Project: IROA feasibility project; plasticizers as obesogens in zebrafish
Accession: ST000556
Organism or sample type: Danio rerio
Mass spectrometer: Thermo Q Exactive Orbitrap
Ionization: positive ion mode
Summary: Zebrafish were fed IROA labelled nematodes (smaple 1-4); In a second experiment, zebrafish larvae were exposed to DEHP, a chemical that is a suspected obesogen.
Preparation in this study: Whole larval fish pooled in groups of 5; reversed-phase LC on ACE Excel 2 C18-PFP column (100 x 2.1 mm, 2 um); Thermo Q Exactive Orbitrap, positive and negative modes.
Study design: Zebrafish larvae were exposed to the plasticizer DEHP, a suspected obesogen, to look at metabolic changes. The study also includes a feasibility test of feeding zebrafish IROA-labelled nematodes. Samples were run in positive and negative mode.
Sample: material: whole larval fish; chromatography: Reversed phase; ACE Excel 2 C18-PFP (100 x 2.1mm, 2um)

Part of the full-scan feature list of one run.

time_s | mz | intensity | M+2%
685 | 135.558 | 6.1e4 | -
685 | 79.018 | 3.2e5 | -
685 | 225.195 | 2.8e5 | -
685 | 386.138 | 1.0e5 | -
685 | 156.030 | 7.9e4 | -
685 | 145.530 | 3.3e5 | -
685 | 223.096 | 2.6e5 | -
685 | 144.048 | 2.0e5 | -
685 | 167.537 | 8.2e4 | -
685 | 165.863 | 7.1e4 | -
685 | 90.507 | 7.0e4 | -
685 | 570.216 | 6.1e4 | -
685 | 172.046 | 4.8e4 | -
685 | 881.315 | 4.6e4 | -
685 | 157.553 | 4.6e4 | -
686 | 185.060 | 2.2e5 | -
686 | 141.044 | 1.4e5 | -
686 | 151.533 | 1.3e5 | -
686 | 181.122 | 1.2e5 | -
686 | 124.515 | 1.0e5 | -
686 | 884.326 | 7.6e4 | -
686 | 98.096 | 7.1e4 | -
686 | 245.059 | 5.8e4 | -
686 | 469.162 | 4.8e4 | -
686 | 144.563 | 2.3e5 | -
686 | 123.033 | 2.3e5 | -
686 | 289.049 | 2.2e5 | -
686 | 597.216 | 2.1e5 | -
686 | 333.582 | 2.1e5 | -
686 | 232.058 | 1.9e5 | -
686 | 77.038 | 1.8e5 | -
686 | 834.347 | 1.7e5 | -
686 | 91.054 | 1.6e5 | -
686 | 249.563 | 1.6e5 | -
686 | 148.076 | 1.3e5 | -
686 | 361.614 | 1.3e5 | -
686 | 186.054 | 1.2e5 | -
686 | 389.645 | 1.1e5 | -
686 | 878.309 | 9.0e4 | -
686 | 862.346 | 8.6e4 | -
686 | 205.573 | 8.4e4 | -
686 | 413.101 | 6.9e4 | -
686 | 121.078 | 6.7e4 | -
686 | 369.112 | 6.1e4 | -
686 | 132.540 | 5.6e4 | -
686 | 170.096 | 4.3e4 | -
686 | 550.242 | 4.1e4 | -
686 | 107.049 | 2.4e5 | -
686 | 118.065 | 2.0e5 | -
686 | 192.065 | 1.9e5 | -
686 | 345.112 | 1.8e5 | -
686 | 569.218 | 1.7e5 | -
686 | 257.081 | 1.0e5 | -
686 | 156.070 | 9.3e4 | -
686 | 856.326 | 7.3e4 | -
686 | 79.054 | 6.8e4 | -
686 | 83.517 | 6.2e4 | -
686 | 417.678 | 5.3e4 | -
686 | 591.198 | 4.7e4 | -
686 | 190.086 | 2.1e5 | -
686 | 133.520 | 1.0e5 | -
686 | 330.076 | 1.0e5 | -
686 | 142.525 | 8.2e4 | -
686 | 104.062 | 7.9e4 | -
686 | 350.091 | 5.5e4 | -
686 | 363.121 | 5.1e4 | -
686 | 307.059 | 4.7e4 | -
686 | 152.552 | 2.8e5 | -
686 | 304.094 | 6.1e4 | -
686 | 84.057 | 6.0e4 | -
686 | 166.545 | 4.4e4 | -
686 | 121.065 | 4.2e4 | -
687 | 636.223 | 6.2e4 | -
687 | 592.262 | 5.2e4 | -
687 | 362.116 | 5.1e4 | -
687 | 160.538 | 4.7e4 | -
687 | 614.246 | 2.4e5 | -
687 | 226.559 | 2.3e5 | -
687 | 171.137 | 9.8e4 | -
687 | 204.566 | 9.6e4 | -
687 | 74.023 | 6.1e4 | -
687 | 437.181 | 4.9e4 | -
687 | 153.127 | 4.3e4 | -
687 | 339.176 | 1.1e5 | -
687 | 317.195 | 1.1e5 | -
687 | 409.152 | 5.7e4 | -
687 | 311.182 | 5.0e4 | -
687 | 608.224 | 4.7e4 | -
687 | 428.656 | 4.3e4 | -
687 | 248.555 | 2.7e5 | -
687 | 144.081 | 1.1e5 | -
687 | 349.111 | 7.6e4 | -
687 | 143.072 | 6.7e4 | -
687 | 276.585 | 5.3e4 | -
687 | 675.238 | 4.6e4 | -
687 | 299.185 | 4.3e4 | -
688 | 111.541 | 3.4e5 | -
688 | 631.276 | 3.0e5 | 9
688 | 343.106 | 1.8e5 | -
688 | 653.256 | 1.8e5 | -
688 | 271.068 | 1.0e5 | -
688 | 203.081 | 1.0e5 | -
688 | 304.141 | 7.5e4 | -
688 | 170.060 | 6.6e4 | -
688 | 224.070 | 6.2e4 | -
688 | 609.293 | 6.1e4 | -
688 | 389.102 | 5.7e4 | -
688 | 183.566 | 5.1e4 | -
688 | 370.295 | 4.7e4 | -
688 | 328.060 | 2.6e5 | -
688 | 142.539 | 2.6e5 | -
688 | 187.087 | 2.5e5 | -
688 | 132.081 | 2.5e5 | -
688 | 336.192 | 2.3e5 | -
688 | 268.060 | 2.1e5 | -
688 | 88.023 | 1.8e5 | -
688 | 117.057 | 1.4e5 | -
688 | 384.123 | 1.2e5 | -
688 | 369.086 | 5.3e4 | -
688 | 175.576 | 5.2e4 | -
688 | 246.065 | 2.3e5 | -
688 | 171.038 | 1.1e5 | -
688 | 150.525 | 9.5e4 | -
688 | 163.544 | 5.1e4 | -
688 | 147.068 | 1.2e5 | -
688 | 108.536 | 7.0e4 | -
688 | 154.539 | 5.1e4 | -
688 | 143.041 | 4.6e4 | -
688 | 155.063 | 4.4e4 | -
688 | 144.020 | 4.3e4 | -
689 | 113.036 | 9.9e4 | -
689 | 79.018 | 3.4e5 | -
689 | 83.517 | 5.6e4 | -
689 | 251.181 | 4.8e4 | -
689 | 369.188 | 4.7e4 | -
689 | 424.327 | 1.7e5 | -
690 | 90.506 | 4.9e4 | -
690 | 82.022 | 1.2e5 | -
690 | 407.299 | 5.4e4 | -
690 | 148.977 | 4.3e4 | -
690 | 79.018 | 2.7e5 | -
690 | 102.008 | 7.7e4 | -
690 | 429.282 | 6.5e4 | -
690 | 113.017 | 4.4e4 | -
691 | 89.507 | 1.1e5 | -
691 | 90.507 | 5.5e4 | -
691 | 183.091 | 4.7e4 | -
692 | 245.174 | 1.3e5 | -
692 | 227.164 | 5.6e4 | -
692 | 143.997 | 2.5e5 | -
692 | 251.127 | 5.4e4 | -
692 | 194.118 | 5.4e4 | -
692 | 255.156 | 4.2e4 | -
693 | 151.075 | 1.7e5 | -
693 | 195.137 | 7.1e4 | -
693 | 213.148 | 4.2e4 | -
693 | 109.042 | 4.1e4 | -
693 | 83.536 | 4.1e4 | -
693 | 172.169 | 7.1e4 | -
693 | 230.247 | 4.2e4 | -
694 | 89.507 | 1.3e5 | -
694 | 193.974 | 4.6e4 | -
694 | 73.532 | 5.9e4 | -
694 | 343.295 | 8.4e4 | -
694 | 169.159 | 8.2e4 | -
695 | 92.522 | 2.1e5 | -
695 | 82.022 | 1.4e5 | -
695 | 376.201 | 3.1e5 | 4
695 | 102.006 | 7.9e4 | -
695 | 229.143 | 1.0e5 | -
695 | 392.227 | 4.7e4 | -
696 | 102.062 | 7.2e4 | -
696 | 186.019 | 5.0e4 | -
696 | 293.109 | 4.5e4 | -
696 | 79.018 | 2.3e5 | -
697 | 102.008 | 8.3e4 | -
697 | 114.017 | 4.6e4 | -
697 | 89.507 | 1.3e5 | -
697 | 272.221 | 4.8e4 | -
697 | 90.503 | 4.7e4 | -
698 | 502.291 | 5.2e4 | -
698 | 137.132 | 1.4e5 | -
698 | 90.506 | 5.5e4 | -
699 | 289.237 | 1.3e5 | -
699 | 73.065 | 8.2e4 | -
699 | 145.122 | 1.1e5 | -
700 | 255.158 | 1.3e5 | -
700 | 89.507 | 1.1e5 | -
700 | 106.029 | 4.1e4 | -
700 | 353.228 | 3.4e5 | 3
700 | 272.185 | 4.6e4 | -
700 | 313.236 | 2.9e5 | -
700 | 79.018 | 2.4e5 | -
700 | 185.114 | 6.6e4 | -
700 | 90.507 | 5.3e4 | -
701 | 205.614 | 2.6e5 | -
701 | 348.201 | 2.3e5 | -
701 | 353.156 | 1.4e5 | -
701 | 113.059 | 8.7e4 | -
702 | 225.148 | 1.5e5 | -
702 | 90.548 | 4.8e4 | -
702 | 79.018 | 2.3e5 | -
703 | 244.226 | 4.1e4 | -
703 | 79.018 | 2.2e5 | -
703 | 103.037 | 5.4e4 | -
703 | 83.517 | 4.6e4 | -
704 | 102.063 | 6.1e4 | -
705 | 109.101 | 5.2e4 | -
705 | 155.106 | 1.3e5 | -
705 | 89.507 | 1.2e5 | -
705 | 279.158 | 6.4e4 | -
705 | 247.130 | 5.1e4 | -
705 | 472.219 | 4.1e4 | -
706 | 89.507 | 1.1e5 | -
707 | 295.190 | 8.7e4 | -
707 | 82.022 | 1.3e5 | -
707 | 213.148 | 1.0e5 | -
707 | 73.532 | 5.2e4 | -
708 | 265.178 | 4.3e4 | -
709 | 837.257 | 5.5e4 | -
709 | 152.947 | 4.1e4 | -
709 | 304.175 | 2.3e5 | -
709 | 113.059 | 1.8e5 | -
709 | 305.173 | 4.0e4 | -
710 | 111.522 | 6.0e4 | -
710 | 83.517 | 5.4e4 | -
710 | 299.185 | 4.3e4 | -
710 | 79.018 | 2.3e5 | -
711 | 172.169 | 6.8e4 | -
711 | 83.517 | 4.7e4 | -
713 | 317.150 | 1.5e5 | -
713 | 209.154 | 1.0e5 | -
713 | 89.507 | 1.0e5 | -
713 | 261.087 | 7.4e4 | -
714 | 79.018 | 2.0e5 | -
714 | 188.061 | 1.0e5 | -
714 | 89.507 | 1.1e5 | -
714 | 90.507 | 6.5e4 | -
714 | 82.022 | 1.2e5 | -
716 | 482.370 | 2.1e5 | 6
716 | 186.185 | 6.1e4 | -
716 | 465.340 | 5.8e4 | -
716 | 171.138 | 1.4e5 | -
717 | 487.322 | 5.3e4 | -
717 | 79.018 | 2.0e5 | -
717 | 177.127 | 4.5e4 | -
718 | 139.111 | 9.4e4 | -
719 | 157.122 | 1.3e5 | -
719 | 169.159 | 7.5e4 | -
720 | 229.179 | 4.7e4 | -
721 | 255.158 | 6.5e4 | -
721 | 235.130 | 4.1e4 | -
722 | 92.522 | 1.5e5 | -
722 | 259.190 | 5.8e4 | -
722 | 293.174 | 4.7e4 | -
723 | 367.332 | 8.6e4 | -
723 | 389.313 | 4.1e4 | -
723 | 82.022 | 1.0e5 | -
724 | 172.169 | 1.6e5 | -
724 | 83.517 | 4.3e4 | -
726 | 185.153 | 5.8e4 | -
726 | 89.507 | 9.2e4 | -
726 | 209.190 | 8.2e4 | -
727 | 219.138 | 7.2e4 | -
727 | 183.138 | 5.0e4 | -
727 | 73.532 | 4.7e4 | -
727 | 181.086 | 6.8e4 | -
727 | 79.018 | 2.1e5 | -
728 | 262.143 | 3.0e5 | -
728 | 203.107 | 2.2e5 | -
728 | 219.606 | 1.1e5 | -
728 | 199.093 | 1.0e5 | -
728 | 161.096 | 7.1e4 | -
728 | 328.211 | 8.2e4 | -
729 | 89.507 | 9.4e4 | -
730 | 79.018 | 2.0e5 | -
730 | 89.507 | 8.2e4 | -
731 | 216.096 | 9.3e4 | -
731 | 102.007 | 6.3e4 | -
731 | 333.166 | 1.8e5 | -
731 | 293.174 | 4.9e4 | -
732 | 209.154 | 2.7e5 | -
732 | 79.018 | 1.8e5 | -
732 | 89.507 | 9.3e4 | -
732 | 153.127 | 5.6e4 | -
732 | 317.279 | 5.2e4 | -
734 | 135.080 | 1.1e5 | -
734 | 309.169 | 9.7e4 | -
734 | 89.507 | 8.5e4 | -
734 | 90.507 | 4.6e4 | -
734 | 227.200 | 8.8e4 | -
735 | 79.018 | 1.9e5 | -
735 | 263.221 | 4.8e4 | -
735 | 285.205 | 6.7e4 | -
735 | 185.627 | 5.3e4 | -
736 | 373.294 | 4.2e4 | -
737 | 79.018 | 2.0e5 | -
737 | 241.178 | 4.2e4 | -
737 | 90.507 | 5.1e4 | -
738 | 295.190 | 6.5e4 | -
739 | 79.018 | 1.6e5 | -
739 | 318.300 | 1.2e5 | -
739 | 523.385 | 5.4e4 | -
739 | 540.410 | 2.0e5 | 7
740 | 79.018 | 1.9e5 | -
741 | 391.306 | 6.4e4 | -
741 | 413.288 | 1.1e5 | -
741 | 89.507 | 8.7e4 | -
741 | 373.293 | 8.3e4 | -
741 | 171.138 | 2.1e5 | -
742 | 255.195 | 8.6e4 | -
742 | 277.178 | 7.4e4 | -
742 | 183.174 | 5.9e4 | -
742 | 89.507 | 8.0e4 | -
742 | 153.091 | 4.1e4 | -
743 | 327.006 | 2.4e5 | 108
743 | 111.117 | 1.3e5 | -
743 | 350.987 | 6.7e4 | -
743 | 348.989 | 6.2e4 | -
743 | 239.162 | 5.2e4 | -
743 | 102.062 | 4.5e4 | -
743 | 331.002 | 8.7e4 | 11
743 | 290.269 | 7.7e4 | -
743 | 186.221 | 1.8e5 | -
743 | 502.290 | 1.1e5 | -
743 | 544.340 | 7.0e4 | -
743 | 102.007 | 5.0e4 | -
745 | 245.077 | 2.8e5 | -
745 | 149.023 | 1.7e5 | -
745 | 82.537 | 1.5e5 | -
746 | 89.507 | 9.3e4 | -
746 | 103.075 | 6.3e4 | -
746 | 163.133 | 1.9e5 | 5
746 | 359.238 | 1.8e5 | -
747 | 79.018 | 1.8e5 | -
748 | 191.143 | 2.6e5 | -
748 | 213.148 | 1.4e5 | -
748 | 195.137 | 7.8e4 | -
749 | 82.537 | 1.5e5 | -
749 | 79.018 | 1.7e5 | -
749 | 89.507 | 7.6e4 | -
750 | 376.201 | 1.9e5 | 5
750 | 273.206 | 5.0e4 | -
751 | 311.185 | 1.3e5 | -
751 | 520.338 | 5.4e4 | -
751 | 288.254 | 5.3e4 | -
751 | 70.013 | 2.2e5 | -
752 | 89.507 | 8.4e4 | -
752 | 88.023 | 1.0e5 | -
752 | 211.169 | 4.1e4 | -
753 | 79.018 | 1.9e5 | -
753 | 434.310 | 7.4e4 | -
753 | 773.497 | 5.9e4 | -
753 | 228.120 | 2.5e5 | -
753 | 414.214 | 1.4e5 | 9
753 | 419.302 | 8.0e4 | -
753 | 768.542 | 6.6e4 | -
753 | 108.536 | 5.1e4 | -
754 | 79.018 | 1.6e5 | -
754 | 243.196 | 4.9e4 | -
755 | 200.201 | 2.0e5 | -
755 | 217.180 | 1.1e5 | -
755 | 193.122 | 1.3e5 | -
755 | 104.107 | 8.6e4 | -
755 | 542.323 | 5.6e4 | -
755 | 169.093 | 5.2e4 | -
756 | 90.506 | 4.3e4 | -
756 | 244.262 | 1.3e5 | -
757 | 181.122 | 1.0e5 | -
757 | 241.142 | 8.2e4 | -
757 | 79.018 | 1.5e5 | -
757 | 246.149 | 5.2e4 | -
757 | 235.132 | 4.3e4 | -
758 | 279.192 | 5.1e4 | -
758 | 257.211 | 5.5e4 | -
758 | 357.120 | 6.7e4 | -
759 | 202.086 | 1.1e5 | -
759 | 364.224 | 7.8e4 | -
759 | 272.257 | 2.4e5 | -
760 | 598.449 | 1.0e5 | -
760 | 85.101 | 5.7e4 | -
760 | 293.152 | 4.5e4 | -
760 | 79.018 | 1.4e5 | -
760 | 82.537 | 1.4e5 | -
761 | 295.190 | 3.0e5 | -
761 | 89.507 | 8.0e4 | -
761 | 330.227 | 8.0e4 | -
761 | 217.104 | 6.7e4 | -
761 | 239.127 | 5.4e4 | -
761 | 335.183 | 4.4e4 | -
761 | 335.218 | 1.3e5 | -
761 | 288.289 | 1.0e5 | -
761 | 200.201 | 9.1e4 | -
762 | 313.236 | 7.9e4 | -
762 | 302.135 | 2.9e5 | -
762 | 120.081 | 1.3e5 | -
762 | 102.007 | 4.2e4 | -
762 | 82.537 | 1.4e5 | -
762 | 90.507 | 4.4e4 | -
763 | 299.257 | 8.3e4 | -
